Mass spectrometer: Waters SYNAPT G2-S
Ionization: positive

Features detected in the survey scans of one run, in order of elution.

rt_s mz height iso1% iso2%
692 267.2096 3.5e3 - -
692 595.2826 3.2e3 - -
692 219.1373 2.6e3 - -
692 537.2798 2.1e3 - -
697 391.2969 6.1e3 - -
697 647.3357 4.7e3 - -
697 629.3253 4.3e3 - -
697 191.1062 4.3e3 - -
697 219.1730 3.1e3 - -
697 373.1973 2.4e3 - -
697 177.1633 2.4e3 - -
701 485.2844 9.9e3 - -
701 566.3195 8.4e3 - -
701 581.3037 3.2e3 - -
701 377.2277 2.8e3 - -
701 401.2285 2.6e3 - -
701 345.2035 2.5e3 - -
706 447.3061 9.8e3 - -
706 271.2048 9.1e3 - -
706 419.2915 9.0e3 - -
706 656.3445 7.6e3 - -
706 427.2821 4.5e3 - -
706 399.2124 3.7e3 - -
706 410.3103 3.0e3 - -
706 347.1824 2.6e3 - -
706 331.1877 2.5e3 - -
706 425.3384 1.7e3 - -
709 469.2912 1.0e4 - -
709 469.3268 7.1e3 - -
709 843.6515 6.1e3 - -
709 551.2988 4.9e3 - -
709 355.1869 2.9e3 - -
709 357.2026 2.8e3 - -
709 609.2963 1.8e3 - -
714 532.2983 8.7e3 - -
714 415.3190 8.0e3 - -
714 536.3305 6.9e3 - -
714 441.2972 6.9e3 - -
714 350.2521 6.8e3 - -
714 491.1110 6.5e3 - -
